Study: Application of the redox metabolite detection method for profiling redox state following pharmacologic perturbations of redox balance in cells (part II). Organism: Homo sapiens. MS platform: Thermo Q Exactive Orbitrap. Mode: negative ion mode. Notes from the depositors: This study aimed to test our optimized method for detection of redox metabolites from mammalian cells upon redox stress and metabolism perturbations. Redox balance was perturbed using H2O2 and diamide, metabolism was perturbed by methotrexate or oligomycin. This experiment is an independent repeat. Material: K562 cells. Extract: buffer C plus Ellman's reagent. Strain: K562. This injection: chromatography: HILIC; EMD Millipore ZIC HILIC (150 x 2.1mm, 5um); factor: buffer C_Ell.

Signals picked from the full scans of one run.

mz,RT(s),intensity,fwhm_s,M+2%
526.863,216,1.7e6,22,-
292.965,220,1.3e7,23,-
107.991,220,1.1e7,9,-
338.958,220,8.2e6,23,-
136.004,220,3.0e6,28,-
82.996,220,2.4e6,40,-
294.961,220,1.9e6,19,-
876.869,220,1.5e6,19,32
261.959,220,1.2e6,23,-
426.938,222,3.8e8,23,13
184.961,223,1.2e8,28,10
154.963,223,4.7e7,28,-
126.968,223,1.9e7,19,9
156.959,223,4.3e6,26,-
289.954,223,4.2e6,23,-
382.948,223,2.6e6,22,16
854.888,223,2.2e6,19,-
229.954,223,2.0e6,21,-
185.961,223,1.7e6,26,-
212.965,223,1.4e6,17,-
114.968,223,1.4e6,28,-
426.914,224,2.0e6,20,-
110.991,225,1.8e7,15,-
142.963,225,3.1e6,26,-
230.947,225,2.9e6,26,-
123.009,225,2.3e6,23,-
426.908,225,2.2e6,23,-
291.957,225,2.0e6,26,-
430.927,225,2.0e6,23,-
170.958,225,1.6e6,23,-
156.966,225,1.4e6,21,-
177.023,225,1.2e6,15,-
152.989,227,1.1e8,21,-
122.991,227,1.9e7,19,-
120.999,227,4.8e6,23,-
155.967,227,3.3e6,26,-
293.968,227,1.6e6,18,-
822.914,229,3.7e6,17,-
129.019,229,1.4e6,17,-
139.989,231,5.7e6,8,-
289.102,231,4.1e6,21,-
228.951,233,3.1e7,28,-
151.981,233,2.4e6,23,-
111.020,233,1.2e6,8,-
824.912,233,1.2e6,15,-
812.924,235,2.4e6,28,-
494.891,235,2.2e6,21,-
110.991,237,2.4e7,8,-
394.931,242,2.7e6,13,-
277.995,242,1.8e6,6,-
258.095,242,1.5e6,6,-
394.945,244,7.7e6,21,-
395.000,244,4.5e6,14,-
155.000,244,3.8e6,17,-
395.176,244,1.7e6,17,-
416.948,244,1.5e6,23,-
159.985,244,1.4e6,11,-
257.868,246,2.2e6,12,-
173.007,248,2.2e6,13,-
394.923,248,2.1e6,6,-
205.974,248,1.9e6,15,-
262.977,248,1.7e6,21,-
394.916,248,1.6e6,13,-
229.959,250,3.6e6,22,-
395.995,250,2.3e6,32,-
184.023,252,2.6e6,21,-
233.986,252,1.8e6,17,-
257.933,252,1.5e6,13,-
258.029,254,3.3e6,6,-
185.969,254,2.7e6,53,-
212.984,254,2.4e6,15,-
229.998,254,2.0e6,10,-
153.989,254,1.9e6,34,-
394.987,257,1.0e7,25,-
243.985,257,2.8e6,22,-
262.983,257,2.6e6,18,-
200.013,257,2.3e6,23,-
241.974,257,2.1e6,12,-
352.982,257,1.8e6,8,-
261.990,257,1.8e6,6,-
350.965,257,1.7e6,6,-
177.979,259,5.0e6,38,-
201.021,259,4.2e6,30,-
205.974,259,2.9e6,13,-
234.970,259,1.9e6,15,-
305.979,259,1.6e6,11,-
258.012,259,1.5e6,8,-
122.991,261,5.8e7,30,-
110.991,261,4.5e7,21,-
394.944,261,1.4e7,17,-
321.985,261,4.2e6,20,-
201.992,261,4.2e6,38,-
225.997,261,3.6e6,30,-
87.996,261,3.3e6,40,-
226.009,261,3.0e6,12,-
260.970,261,2.2e6,9,-
233.977,261,2.2e6,8,-
188.984,261,2.0e6,23,-
227.000,261,1.5e6,8,-
196.979,263,4.0e7,53,-
244.973,263,8.1e6,48,-
228.979,263,4.2e6,19,-
164.989,263,4.0e6,45,-
257.872,263,3.5e6,16,-
212.018,263,3.4e6,11,-
258.026,263,3.3e6,4,-
140.982,265,2.3e7,49,-
258.000,265,1.3e7,47,-
154.985,265,1.3e7,53,-
172.023,265,1.2e7,49,-
174.984,265,5.9e6,47,-
245.982,265,5.4e6,44,-
123.994,265,4.1e6,45,-
168.984,265,3.9e6,53,-
123.986,265,3.1e6,42,-
173.026,265,2.8e6,15,-
307.112,265,1.9e6,5,-
138.986,267,4.7e8,49,-
232.974,267,2.5e7,47,-
394.931,267,6.3e6,13,-
171.988,267,6.3e6,42,-
258.004,267,6.1e6,36,-
395.008,267,3.9e6,17,-
134.007,267,3.7e6,45,-
229.998,267,2.0e6,4,-
88.107,267,1.7e6,28,-
261.525,268,1.5e6,47,-
258.985,269,4.9e8,49,-
275.980,269,7.6e7,49,-
110.991,269,5.3e7,8,-
231.983,269,3.3e7,47,-
153.993,269,1.6e7,55,-
233.982,269,1.2e7,35,-
230.982,269,1.1e7,41,-
304.978,269,9.5e6,41,-
162.002,269,6.5e6,45,-
305.971,269,5.7e6,43,-
398.956,269,5.4e6,28,-
232.993,269,4.6e6,36,-
256.974,269,3.7e6,24,-
277.995,269,2.3e6,40,-
306.967,269,2.2e6,13,-
235.977,269,1.4e6,8,-
139.989,271,3.0e7,51,-
277.976,271,7.4e6,49,-
198.002,271,3.9e6,47,-
138.992,271,3.2e6,11,-
228.996,271,2.7e6,19,-
258.008,271,2.2e6,23,-
153.989,271,2.1e6,21,-
286.972,271,1.8e6,17,-
278.983,271,1.6e6,4,-
229.987,274,3.7e8,49,-
273.976,274,7.4e7,46,-
257.996,274,2.9e7,48,-
242.982,274,1.9e7,48,-
257.993,274,1.8e7,45,-
107.991,274,1.5e7,64,-
394.987,274,1.2e7,24,-
203.995,274,9.6e6,49,-
204.979,274,8.1e6,47,-
226.009,274,3.6e6,5,-
123.999,274,2.4e6,13,-
257.982,276,3.7e9,49,-
259.977,276,3.2e8,49,-
152.989,276,2.7e8,55,-
153.997,276,1.2e8,51,-
200.018,276,3.2e7,47,-
260.988,276,2.8e7,48,-
261.980,276,2.5e7,49,-
199.010,276,2.2e7,49,-
228.013,276,1.9e7,45,-
394.939,276,1.7e7,42,-
205.987,276,1.5e7,47,-
124.994,276,1.0e7,74,-
217.987,276,7.6e6,51,-
276.982,276,6.3e6,18,-
175.010,276,5.5e6,32,-
98.743,276,4.6e6,57,-
159.985,276,4.5e6,19,-
87.009,276,3.8e6,21,-
234.970,276,3.0e6,11,-
197.481,276,2.9e6,15,-
790.942,278,3.5e8,38,23
197.987,278,1.2e8,49,-
169.992,278,1.2e8,49,-
350.976,278,7.2e7,50,10
303.975,278,5.3e7,49,-
227.005,278,2.3e7,47,-
87.885,278,1.2e7,38,-
276.988,278,1.1e7,37,-
87.883,278,9.1e6,36,-
216.979,278,8.4e6,47,-
261.973,278,7.3e6,42,-
155.993,278,6.6e6,49,-
171.015,278,6.3e6,47,-
243.985,278,4.5e6,6,-
94.996,278,3.8e6,42,-
258.012,278,3.3e6,13,-
174.002,278,3.3e6,19,-
